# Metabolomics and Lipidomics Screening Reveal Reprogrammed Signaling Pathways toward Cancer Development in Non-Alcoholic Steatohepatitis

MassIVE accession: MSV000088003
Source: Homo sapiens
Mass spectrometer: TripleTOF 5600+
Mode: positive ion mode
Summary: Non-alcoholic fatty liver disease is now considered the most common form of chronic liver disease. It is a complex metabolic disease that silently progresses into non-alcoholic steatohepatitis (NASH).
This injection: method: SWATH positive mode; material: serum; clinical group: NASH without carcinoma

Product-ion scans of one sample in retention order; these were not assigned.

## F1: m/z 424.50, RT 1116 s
400.342 = 1000; 401.347 = 531; 85.028 = 171; 402.346 = 115; 341.268 = 103; 410.299 = 93; 417.259 = 61; 408.293 = 56; 411.310 = 56; 413.258 = 41

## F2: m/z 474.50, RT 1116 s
464.313 = 1000; 341.020 = 867; 445.123 = 813; 147.071 = 792; 184.074 = 693; 451.364 = 620; 465.330 = 541; 429.091 = 465; 450.357 = 405; 221.085 = 389; 459.316 = 376; 471.336 = 374; 463.344 = 363; 471.279 = 348; 465.249 = 346; 447.125 = 340; 454.263 = 318; 319.222 = 314; 438.328 = 313; 418.306 = 304; 387.304 = 302; 447.348 = 300; 468.376 = 300; 446.123 = 299; 401.288 = 299; 429.342 = 293; 431.354 = 287; 369.124 = 287

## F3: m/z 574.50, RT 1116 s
553.314 = 1000; 512.419 = 749; 571.338 = 674; 556.443 = 540; 560.311 = 502; 550.363 = 421; 564.436 = 386; 559.382 = 375; 572.345 = 370; 570.356 = 341; 554.319 = 327; 565.337 = 296; 563.340 = 291; 555.332 = 272; 559.475 = 270; 561.328 = 265; 561.383 = 257; 539.421 = 251; 557.451 = 220; 133.084 = 216; 513.421 = 213; 227.201 = 212; 567.296 = 211; 489.323 = 196; 495.392 = 195; 277.216 = 183; 540.414 = 171; 551.376 = 170

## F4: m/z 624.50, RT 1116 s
620.440 = 1000; 621.439 = 520; 556.448 = 485; 610.194 = 396; 622.443 = 376; 603.412 = 247; 611.184 = 228; 355.070 = 220; 612.185 = 219; 533.354 = 200; 600.466 = 189; 601.470 = 167; 615.448 = 147; 539.413 = 132; 546.333 = 127; 557.448 = 124; 356.069 = 124; 604.415 = 113; 617.459 = 98; 616.176 = 95; 616.444 = 93; 133.087 = 93; 613.182 = 93; 607.238 = 89; 618.442 = 87; 357.069 = 86; 619.362 = 84; 221.083 = 80

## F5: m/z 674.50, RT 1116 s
664.470 = 1000; 665.454 = 697; 600.468 = 607; 651.264 = 300; 666.465 = 251; 184.075 = 247; 577.376 = 240; 621.405 = 162; 429.096 = 151; 341.023 = 146; 652.263 = 144; 546.342 = 143; 601.473 = 139; 667.456 = 135; 660.397 = 130; 647.444 = 126; 664.341 = 121; 662.462 = 120; 658.364 = 117; 651.413 = 114; 616.173 = 111; 648.446 = 109; 663.423 = 90; 655.381 = 87; 655.308 = 87; 583.448 = 85; 277.220 = 84; 668.424 = 83

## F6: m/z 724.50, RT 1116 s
709.461 = 1000; 708.490 = 934; 644.493 = 724; 184.073 = 688; 621.396 = 422; 710.480 = 354; 645.498 = 353; 718.548 = 224; 665.425 = 221; 701.561 = 201; 717.565 = 177; 702.562 = 141; 715.482 = 138; 704.351 = 136; 719.397 = 134; 586.319 = 129; 706.578 = 124; 666.420 = 117; 720.501 = 112; 707.418 = 112; 701.119 = 111; 704.507 = 111; 712.370 = 108; 622.408 = 97; 717.396 = 95; 719.189 = 95; 701.374 = 94; 702.333 = 94

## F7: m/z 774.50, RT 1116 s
758.569 = 1000; 759.573 = 517; 184.072 = 467; 760.578 = 322; 761.580 = 138; 688.515 = 72; 752.515 = 63; 753.499 = 61; 737.453 = 52; 185.074 = 47; 766.561 = 41

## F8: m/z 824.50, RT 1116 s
810.598 = 1000; 808.579 = 993; 820.539 = 900; 822.530 = 900; 184.072 = 745; 811.604 = 630; 732.549 = 534; 806.564 = 485; 809.586 = 478; 546.334 = 416; 733.538 = 364; 816.568 = 344; 804.520 = 307; 800.513 = 285; 821.432 = 276; 821.498 = 276; 807.567 = 267; 801.535 = 258; 758.557 = 225; 817.498 = 220; 822.424 = 208; 548.310 = 185; 754.477 = 170; 817.590 = 164; 753.482 = 158; 815.524 = 151; 819.352 = 150; 763.486 = 146

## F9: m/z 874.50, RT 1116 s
546.332 = 1000; 776.569 = 636; 851.489 = 531; 548.317 = 491; 858.445 = 400; 854.535 = 385; 855.541 = 373; 871.392 = 363; 864.513 = 362; 547.345 = 341; 870.595 = 337; 857.574 = 332; 753.461 = 325; 796.524 = 320; 797.520 = 284; 861.526 = 281; 530.370 = 273; 862.601 = 267; 857.063 = 253; 798.517 = 244; 860.474 = 240; 824.524 = 234; 777.462 = 227; 856.543 = 227; 604.475 = 224; 872.449 = 216; 549.326 = 203; 682.397 = 202

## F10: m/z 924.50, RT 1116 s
922.025 = 1000; 546.334 = 988; 906.290 = 595; 750.354 = 542; 821.594 = 450; 796.279 = 443; 905.960 = 417; 902.040 = 415; 912.340 = 395; 812.315 = 373; 548.324 = 370; 905.480 = 357; 910.647 = 355; 905.607 = 354; 489.260 = 350; 676.420 = 342; 547.339 = 339; 712.371 = 333; 770.311 = 327; 921.526 = 319; 902.461 = 318; 907.268 = 318; 908.353 = 317; 915.407 = 317; 909.452 = 316; 901.633 = 315; 907.352 = 315; 890.247 = 312

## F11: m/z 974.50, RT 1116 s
546.330 = 1000; 962.611 = 802; 958.154 = 422; 960.588 = 339; 963.632 = 316; 960.162 = 314; 548.312 = 293; 967.429 = 279; 956.175 = 264; 902.208 = 233; 964.613 = 230; 547.337 = 219; 962.184 = 219; 966.420 = 219; 965.466 = 217; 953.517 = 216; 969.498 = 193; 960.254 = 193; 959.593 = 182; 844.237 = 181; 965.605 = 169; 959.446 = 168; 730.344 = 168; 953.303 = 168; 970.147 = 158; 692.362 = 155; 530.354 = 153; 737.495 = 148

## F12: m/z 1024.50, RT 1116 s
1006.660 = 1000; 1007.668 = 605; 546.331 = 427; 548.320 = 251; 1017.736 = 229; 1018.568 = 209; 1020.734 = 188; 530.364 = 181; 549.315 = 179; 1014.701 = 173; 1010.688 = 166; 972.150 = 162; 958.162 = 162; 1008.659 = 159; 1022.585 = 153; 1015.729 = 139; 1003.476 = 138; 1003.391 = 137; 1001.477 = 131; 1011.314 = 125; 1012.295 = 124; 1005.448 = 124; 1000.914 = 123; 960.137 = 121; 1020.981 = 111; 227.200 = 109; 1021.672 = 105; 1022.511 = 105

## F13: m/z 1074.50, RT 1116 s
1071.604 = 1000; 1072.614 = 896; 1050.660 = 858; 546.325 = 673; 548.315 = 501; 1051.673 = 473; 1058.552 = 412; 1072.744 = 283; 1059.340 = 265; 1065.671 = 237; 1070.764 = 237; 1053.678 = 235; 1067.863 = 223; 1052.682 = 221; 1071.673 = 207; 1055.544 = 207; 547.333 = 191; 1063.773 = 177; 1060.850 = 177; 1054.966 = 176; 1069.400 = 148; 1055.707 = 148; 892.267 = 135; 1054.497 = 133; 550.327 = 128; 1071.345 = 118; 1068.555 = 118; 1067.632 = 118

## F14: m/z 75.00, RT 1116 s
59.048 = 1000; 69.045 = 196; 61.036 = 112; 52.999 = 71; 65.038 = 59; 60.048 = 51

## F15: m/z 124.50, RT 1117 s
118.085 = 1000; 58.064 = 724; 59.049 = 456; 65.038 = 180; 59.071 = 158; 121.031 = 150; 108.080 = 131; 61.029 = 106; 116.067 = 89; 122.098 = 87; 73.061 = 81; 114.092 = 80; 77.037 = 75; 93.053 = 72; 109.079 = 71; 70.063 = 65; 91.054 = 58; 106.067 = 56; 117.063 = 56; 72.080 = 55; 119.087 = 53; 55.052 = 50; 62.928 = 48; 89.061 = 48

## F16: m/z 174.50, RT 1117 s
158.156 = 1000; 135.044 = 279; 149.024 = 262; 77.038 = 172; 170.099 = 163; 162.116 = 159; 133.066 = 150; 157.087 = 128; 115.054 = 128; 105.035 = 125; 107.048 = 123; 105.070 = 122; 102.092 = 114; 163.041 = 111; 169.075 = 105; 164.143 = 104; 159.159 = 103; 150.032 = 96; 172.088 = 95; 89.060 = 93; 57.070 = 90; 158.098 = 89; 132.081 = 86; 135.115 = 84; 55.054 = 84; 117.068 = 82; 171.152 = 76; 107.085 = 75

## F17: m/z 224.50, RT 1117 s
149.025 = 1000; 205.159 = 583; 159.066 = 267; 222.114 = 225; 177.056 = 222; 173.081 = 219; 219.176 = 218; 217.111 = 194; 91.054 = 190; 201.202 = 181; 93.071 = 170; 220.183 = 167; 165.058 = 165; 211.163 = 148; 177.127 = 145; 141.001 = 145; 209.153 = 139; 158.029 = 133; 148.119 = 130; 133.104 = 126; 193.126 = 124; 137.098 = 123; 57.071 = 121; 195.130 = 121; 145.103 = 116; 77.038 = 110; 209.091 = 106; 203.146 = 101

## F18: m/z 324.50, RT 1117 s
163.075 = 1000; 304.298 = 960; 147.079 = 750; 303.233 = 524; 311.251 = 330; 317.115 = 290; 91.054 = 287; 313.239 = 277; 131.085 = 276; 112.895 = 272; 119.085 = 263; 291.250 = 246; 145.103 = 217; 321.238 = 217; 304.238 = 214; 309.226 = 214; 133.089 = 213; 305.302 = 208; 151.096 = 196; 114.891 = 178; 310.302 = 165; 164.079 = 148; 297.243 = 146; 212.237 = 141; 117.069 = 139; 121.101 = 138; 285.220 = 137; 205.131 = 134

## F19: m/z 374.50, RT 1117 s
163.073 = 1000; 85.027 = 595; 341.263 = 373; 365.131 = 275; 149.022 = 227; 335.277 = 176; 355.069 = 132; 355.273 = 126; 105.033 = 117; 343.154 = 113; 129.055 = 102; 359.200 = 102; 356.342 = 102; 354.335 = 98; 337.310 = 93; 239.236 = 86; 303.231 = 85; 366.289 = 80; 366.135 = 80; 147.075 = 76; 133.087 = 76; 357.263 = 75; 355.207 = 72; 369.218 = 69; 351.249 = 67; 164.077 = 67; 349.287 = 65; 339.278 = 64

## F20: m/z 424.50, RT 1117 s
400.341 = 1000; 401.346 = 517; 85.028 = 179; 402.349 = 166; 410.301 = 131; 341.262 = 103; 408.294 = 61; 409.281 = 59; 411.295 = 51; 403.342 = 45

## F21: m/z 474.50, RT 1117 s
464.309 = 1000; 445.124 = 726; 450.354 = 625; 341.019 = 611; 461.305 = 599; 429.088 = 540; 184.074 = 444; 471.321 = 439; 451.302 = 413; 465.337 = 386; 227.201 = 369; 417.307 = 360; 147.072 = 342; 468.388 = 336; 461.186 = 328; 446.134 = 323; 462.286 = 317; 451.357 = 312; 342.021 = 312; 459.302 = 299; 433.326 = 295; 435.316 = 295; 437.357 = 269; 467.339 = 267; 249.185 = 265; 472.338 = 262; 457.293 = 252; 459.168 = 247

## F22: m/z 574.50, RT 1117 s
553.308 = 1000; 512.413 = 801; 571.334 = 797; 559.377 = 582; 572.354 = 443; 560.306 = 438; 554.313 = 394; 561.316 = 389; 556.435 = 382; 559.471 = 321; 561.482 = 314; 513.419 = 305; 555.338 = 305; 562.319 = 284; 557.440 = 273; 495.385 = 267; 570.350 = 259; 489.312 = 248; 551.389 = 238; 133.084 = 237; 564.422 = 223; 227.199 = 221; 550.377 = 221; 563.325 = 213; 565.436 = 194; 553.401 = 185; 551.306 = 181; 527.243 = 180

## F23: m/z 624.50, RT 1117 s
620.437 = 1000; 621.434 = 526; 610.188 = 493; 556.440 = 458; 622.434 = 431; 355.072 = 327; 611.186 = 312; 612.183 = 244; 600.463 = 221; 615.437 = 201; 533.344 = 200; 603.405 = 200; 557.445 = 189; 616.178 = 149; 356.072 = 148; 539.419 = 142; 607.240 = 129; 619.482 = 125; 601.477 = 118; 546.333 = 110; 613.189 = 109; 583.406 = 103; 221.084 = 103; 605.399 = 96; 617.179 = 94; 607.350 = 93; 617.451 = 89; 534.357 = 89

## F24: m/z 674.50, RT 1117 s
664.461 = 1000; 665.460 = 675; 600.470 = 568; 577.371 = 339; 601.473 = 278; 184.072 = 275; 651.255 = 230; 621.404 = 164; 647.432 = 149; 429.090 = 136; 666.461 = 136; 578.374 = 103; 671.372 = 103; 177.114 = 100; 355.067 = 99; 669.448 = 97; 547.346 = 95; 648.438 = 94; 650.476 = 89; 659.233 = 89; 666.401 = 88; 586.312 = 87; 546.324 = 79; 657.354 = 79; 672.389 = 77; 656.349 = 74; 671.487 = 72; 661.402 = 69

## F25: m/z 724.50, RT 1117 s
708.490 = 1000; 644.499 = 884; 184.074 = 799; 709.488 = 532; 645.510 = 347; 701.558 = 335; 621.393 = 326; 709.433 = 288; 720.526 = 249; 717.559 = 245; 702.568 = 234; 713.480 = 222; 665.425 = 210; 715.359 = 191; 710.435 = 187; 711.527 = 168; 707.369 = 163; 622.410 = 158; 710.485 = 151; 711.418 = 137; 701.366 = 136; 718.565 = 129; 666.439 = 129; 702.338 = 127; 712.455 = 124; 717.405 = 116; 646.518 = 114; 706.325 = 114

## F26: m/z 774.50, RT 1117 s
758.572 = 1000; 184.072 = 481; 759.574 = 457; 760.578 = 321; 688.524 = 110; 761.581 = 104; 752.509 = 58; 758.223 = 50; 766.587 = 50; 689.519 = 43; 767.568 = 40

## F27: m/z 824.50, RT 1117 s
808.582 = 1000; 822.532 = 917; 810.587 = 845; 820.520 = 642; 184.072 = 588; 806.554 = 562; 732.541 = 409; 821.530 = 400; 811.588 = 372; 816.585 = 333; 753.469 = 263; 546.323 = 257; 809.461 = 253; 804.545 = 245; 548.309 = 230; 800.569 = 225; 809.583 = 221; 811.676 = 215; 761.456 = 189; 814.431 = 182; 817.469 = 176; 821.428 = 164; 816.428 = 163; 819.579 = 163; 818.508 = 163; 822.437 = 159; 805.553 = 156; 810.456 = 156

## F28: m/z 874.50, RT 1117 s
776.569 = 1000; 857.616 = 956; 546.342 = 940; 866.678 = 777; 548.316 = 717; 871.531 = 681; 872.416 = 651; 858.453 = 650; 549.318 = 571; 797.535 = 567; 851.597 = 551; 472.579 = 550; 660.450 = 545; 534.306 = 513; 796.538 = 507; 851.482 = 496; 864.563 = 493; 859.591 = 492; 852.456 = 490; 602.476 = 466; 854.523 = 464; 780.528 = 443; 530.353 = 438; 861.491 = 435; 672.474 = 435; 871.395 = 433; 859.471 = 430; 860.533 = 404

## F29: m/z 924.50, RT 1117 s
546.338 = 1000; 921.498 = 769; 918.601 = 768; 902.482 = 734; 916.445 = 667; 905.509 = 497; 710.361 = 417; 908.276 = 415; 917.416 = 390; 901.477 = 387; 547.344 = 378; 921.994 = 376; 854.310 = 348; 676.398 = 347; 900.536 = 345; 698.372 = 340; 917.594 = 333; 828.280 = 332; 692.391 = 328; 919.614 = 307; 910.592 = 305; 904.532 = 304; 903.475 = 303; 812.299 = 302; 910.504 = 293; 907.512 = 292; 884.213 = 288; 816.303 = 288

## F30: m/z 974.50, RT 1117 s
962.620 = 1000; 963.631 = 697; 692.382 = 526; 548.313 = 512; 546.332 = 469; 964.635 = 412; 586.318 = 397; 678.385 = 395; 965.534 = 374; 470.575 = 343; 694.366 = 319; 972.117 = 301; 966.381 = 300; 902.194 = 290; 879.509 = 286; 954.490 = 260; 960.151 = 226; 956.485 = 225; 958.162 = 224; 951.799 = 223; 952.427 = 205; 530.355 = 194; 960.614 = 188; 967.650 = 187; 963.472 = 187; 959.417 = 187; 953.303 = 186; 914.174 = 182

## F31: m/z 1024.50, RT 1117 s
1006.643 = 1000; 1007.643 = 884; 546.332 = 615; 1022.694 = 481; 1008.663 = 455; 548.314 = 448; 1014.639 = 342; 1005.704 = 276; 1016.580 = 252; 796.513 = 236; 530.357 = 229; 1015.063 = 227; 958.164 = 196; 1013.849 = 176; 1008.083 = 176; 1005.924 = 176; 983.556 = 174; 547.347 = 167; 1019.680 = 153; 1015.941 = 153; 1004.142 = 151; 532.335 = 146; 544.323 = 140; 549.315 = 139; 1019.938 = 126; 1007.708 = 126; 1007.528 = 126; 1005.441 = 125

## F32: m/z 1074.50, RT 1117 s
1071.611 = 1000; 1050.678 = 487; 546.327 = 434; 1060.219 = 372; 1052.637 = 313; 548.317 = 310; 1051.688 = 285; 1072.620 = 275; 1066.127 = 258; 1055.596 = 228; 1057.178 = 200; 549.322 = 196; 796.520 = 173; 1054.736 = 157; 798.527 = 150; 1067.677 = 143; 586.318 = 128; 1068.813 = 115; 1063.832 = 115; 1033.649 = 113; 960.161 = 109; 934.258 = 107; 1072.560 = 86; 1054.491 = 86; 1045.118 = 85; 547.344 = 82; 958.180 = 81; 530.351 = 81

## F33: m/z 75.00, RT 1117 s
59.048 = 1000; 69.043 = 211; 53.001 = 155; 60.044 = 79; 72.081 = 73; 60.080 = 67; 61.028 = 63; 51.022 = 55; 55.052 = 54

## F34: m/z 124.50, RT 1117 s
118.086 = 1000; 58.066 = 728; 59.051 = 337; 59.073 = 210; 122.094 = 152; 121.029 = 140; 65.038 = 138; 77.039 = 123; 119.088 = 114; 72.080 = 105; 91.054 = 88; 73.065 = 88; 114.095 = 84; 93.059 = 79; 79.055 = 73; 67.053 = 67; 108.082 = 64; 120.083 = 64; 104.055 = 63; 66.042 = 61; 53.040 = 57; 70.065 = 57; 110.059 = 54; 100.076 = 51; 61.029 = 51; 92.054 = 49; 78.039 = 48; 107.078 = 46

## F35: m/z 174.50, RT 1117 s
158.154 = 1000; 149.023 = 562; 135.044 = 378; 162.110 = 256; 158.100 = 203; 105.068 = 201; 102.093 = 199; 171.148 = 198; 133.065 = 185; 135.104 = 176; 161.100 = 158; 73.066 = 157; 81.072 = 149; 107.048 = 143; 146.087 = 140; 159.083 = 136; 159.159 = 125; 131.080 = 122; 163.038 = 120; 112.896 = 119; 89.060 = 118; 105.037 = 115; 117.062 = 111; 77.037 = 110; 116.076 = 105; 167.068 = 104; 164.129 = 103; 59.050 = 103

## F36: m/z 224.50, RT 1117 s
149.022 = 1000; 205.156 = 445; 159.068 = 299; 217.105 = 272; 214.093 = 241; 177.055 = 204; 222.116 = 203; 150.028 = 183; 91.055 = 173; 220.183 = 155; 203.139 = 154; 145.099 = 143; 143.077 = 138; 93.067 = 138; 206.161 = 135; 129.065 = 131; 165.057 = 130; 221.139 = 124; 73.065 = 122; 119.086 = 122; 219.170 = 118; 135.045 = 118; 182.096 = 118; 163.073 = 115; 111.117 = 114; 212.109 = 111; 137.092 = 110; 133.101 = 109

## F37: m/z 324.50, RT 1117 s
163.075 = 1000; 304.303 = 671; 147.080 = 480; 303.232 = 391; 313.245 = 213; 112.894 = 208; 105.032 = 199; 297.245 = 176; 131.085 = 159; 305.306 = 155; 91.053 = 152; 307.245 = 147; 212.238 = 146; 121.101 = 126; 119.085 = 121; 309.248 = 119; 317.116 = 118; 321.235 = 115; 301.142 = 115; 195.137 = 114; 95.083 = 113; 321.125 = 111; 199.162 = 107; 279.230 = 107; 69.069 = 107; 151.093 = 104; 114.893 = 101; 145.103 = 99

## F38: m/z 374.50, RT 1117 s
163.075 = 1000; 85.028 = 418; 365.137 = 277; 341.267 = 269; 149.024 = 206; 335.278 = 145; 164.080 = 139; 105.034 = 117; 366.141 = 77; 357.301 = 76; 239.238 = 70; 357.068 = 66; 359.200 = 63; 356.353 = 63; 371.320 = 63; 354.341 = 61; 147.078 = 59; 372.340 = 59; 341.097 = 58; 343.158 = 58; 327.235 = 52; 133.089 = 51; 364.282 = 51; 337.317 = 48; 351.196 = 48; 355.076 = 47; 355.282 = 47; 344.159 = 46

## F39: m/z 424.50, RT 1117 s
400.345 = 1000; 401.349 = 463; 85.029 = 176; 410.303 = 118; 402.352 = 115; 341.272 = 96; 411.295 = 69; 408.293 = 42

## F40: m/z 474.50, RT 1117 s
445.122 = 1000; 341.019 = 974; 464.315 = 823; 450.366 = 590; 184.074 = 580; 429.090 = 570; 461.311 = 555; 451.354 = 549; 342.021 = 407; 465.315 = 399; 446.312 = 397; 471.331 = 390; 147.068 = 361; 227.201 = 352; 446.124 = 344; 221.088 = 338; 447.118 = 338; 462.160 = 325; 369.123 = 318; 443.308 = 318; 249.186 = 293; 207.035 = 287; 133.088 = 282; 459.176 = 277; 463.344 = 272; 451.274 = 268; 437.349 = 263; 472.328 = 244

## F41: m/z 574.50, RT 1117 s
553.310 = 1000; 512.415 = 776; 571.337 = 631; 560.309 = 538; 559.385 = 533; 556.441 = 497; 572.350 = 469; 561.308 = 457; 563.326 = 431; 557.443 = 392; 570.346 = 377; 554.316 = 376; 562.341 = 322; 550.371 = 313; 539.405 = 286; 564.429 = 277; 489.314 = 276; 555.321 = 276; 133.086 = 275; 561.485 = 269; 559.469 = 266; 565.343 = 237; 513.413 = 230; 552.389 = 220; 227.199 = 209; 527.255 = 203; 566.437 = 195; 560.379 = 195

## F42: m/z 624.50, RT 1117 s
620.440 = 1000; 621.436 = 524; 556.444 = 463; 622.425 = 418; 610.184 = 391; 355.072 = 365; 603.410 = 246; 611.188 = 226; 533.348 = 190; 612.180 = 183; 617.453 = 168; 600.465 = 158; 601.479 = 143; 616.191 = 139; 356.071 = 132; 615.440 = 131; 546.335 = 129; 539.419 = 126; 133.088 = 117; 548.319 = 116; 616.449 = 106; 221.086 = 98; 619.497 = 95; 613.195 = 89; 605.351 = 88; 557.453 = 85; 608.432 = 82; 619.344 = 79

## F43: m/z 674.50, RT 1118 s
600.473 = 1000; 664.469 = 943; 665.459 = 787; 577.371 = 382; 601.473 = 325; 184.074 = 298; 658.392 = 259; 621.401 = 246; 666.443 = 208; 429.086 = 198; 578.383 = 197; 651.262 = 192; 341.020 = 179; 546.331 = 175; 654.402 = 146; 659.382 = 136; 583.447 = 135; 661.379 = 133; 616.182 = 132; 355.073 = 121; 584.446 = 119; 643.375 = 117; 668.383 = 109; 133.087 = 106; 647.436 = 101; 669.421 = 99; 671.452 = 98; 602.481 = 94

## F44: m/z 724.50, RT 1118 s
644.494 = 1000; 708.484 = 762; 184.073 = 660; 709.476 = 515; 621.394 = 459; 645.503 = 319; 665.424 = 318; 710.474 = 200; 702.565 = 194; 717.572 = 192; 701.550 = 190; 701.389 = 176; 623.402 = 159; 622.400 = 151; 718.566 = 136; 722.575 = 131; 717.378 = 126; 546.340 = 126; 705.474 = 125; 714.399 = 122; 666.434 = 118; 713.454 = 117; 713.567 = 112; 703.542 = 112; 642.484 = 110; 691.445 = 107; 720.530 = 105; 712.451 = 104

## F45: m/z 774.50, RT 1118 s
758.569 = 1000; 759.571 = 544; 184.074 = 482; 760.581 = 362; 761.577 = 122; 688.513 = 80; 752.511 = 62; 766.573 = 50; 689.526 = 45; 753.523 = 41; 185.076 = 41

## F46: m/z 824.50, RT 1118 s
808.584 = 1000; 810.601 = 958; 822.542 = 917; 732.541 = 864; 820.521 = 789; 811.615 = 700; 184.073 = 535; 809.585 = 532; 818.607 = 347; 806.567 = 344; 818.472 = 330; 804.539 = 312; 816.578 = 268; 733.544 = 260; 814.455 = 259; 800.510 = 256; 546.347 = 251; 805.565 = 249; 814.551 = 243; 817.467 = 236; 819.554 = 229; 815.477 = 220; 812.520 = 211; 821.534 = 205; 821.456 = 205; 709.438 = 198; 812.663 = 197; 548.331 = 174

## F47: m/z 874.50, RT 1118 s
546.333 = 1000; 548.307 = 638; 852.464 = 451; 858.526 = 451; 796.521 = 436; 851.479 = 434; 871.409 = 425; 864.547 = 422; 776.576 = 416; 857.592 = 393; 680.385 = 389; 855.428 = 389; 797.489 = 363; 861.478 = 361; 860.391 = 330; 851.335 = 328; 586.341 = 325; 872.475 = 288; 530.360 = 272; 869.593 = 271; 855.591 = 269; 673.456 = 265; 865.525 = 257; 854.535 = 240; 854.304 = 239; 853.545 = 239; 857.663 = 210; 857.497 = 209

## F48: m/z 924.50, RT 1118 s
546.337 = 1000; 918.609 = 994; 904.503 = 812; 919.612 = 713; 768.316 = 673; 692.354 = 597; 911.534 = 556; 906.496 = 535; 548.308 = 517; 922.556 = 516; 909.380 = 512; 547.327 = 500; 841.532 = 495; 812.308 = 488; 810.309 = 467; 920.606 = 452; 470.572 = 449; 694.380 = 449; 866.239 = 441; 902.511 = 426; 907.320 = 387; 902.648 = 385; 674.383 = 370; 549.324 = 366; 796.522 = 360; 915.682 = 343; 910.519 = 342; 912.455 = 323

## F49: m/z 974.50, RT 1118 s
962.628 = 1000; 963.638 = 518; 548.314 = 479; 964.630 = 353; 954.173 = 317; 968.632 = 308; 546.329 = 287; 966.610 = 244; 958.520 = 217; 967.587 = 199; 918.162 = 176; 954.515 = 171; 960.583 = 144; 560.507 = 123; 544.292 = 122; 678.384 = 121; 468.574 = 114; 969.464 = 109; 944.173 = 107; 586.321 = 106; 227.202 = 105; 547.333 = 103; 530.358 = 101; 812.447 = 99; 969.267 = 90; 964.494 = 90; 965.419 = 90; 961.947 = 90

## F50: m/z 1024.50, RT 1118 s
1006.652 = 1000; 1007.657 = 807; 546.339 = 531; 1003.658 = 366; 549.332 = 315; 1009.665 = 292; 1008.650 = 268; 530.357 = 266; 1006.056 = 258; 547.349 = 250; 1013.505 = 194; 548.340 = 171; 548.294 = 171; 1011.525 = 171; 1016.625 = 147; 1013.768 = 146; 1000.506 = 146; 1012.658 = 146; 1004.423 = 145; 978.067 = 143; 1018.611 = 134; 227.201 = 134; 1018.735 = 122; 1021.751 = 122; 1011.611 = 121; 1006.452 = 121; 1004.106 = 121; 1001.476 = 121

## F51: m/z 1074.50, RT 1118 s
1071.605 = 1000; 1072.616 = 913; 546.337 = 795; 548.312 = 418; 1071.690 = 342; 796.519 = 340; 1056.594 = 340; 1055.854 = 324; 1051.690 = 324; 1052.119 = 305; 1051.166 = 305; 978.136 = 294; 1072.539 = 274; 1055.545 = 273; 984.304 = 262; 1067.649 = 258; 1060.684 = 238; 1057.539 = 238; 1053.697 = 237; 549.345 = 222; 1050.635 = 221; 550.310 = 221; 530.364 = 206; 1070.988 = 205; 1053.578 = 203; 586.310 = 191; 1054.836 = 188; 544.363 = 186
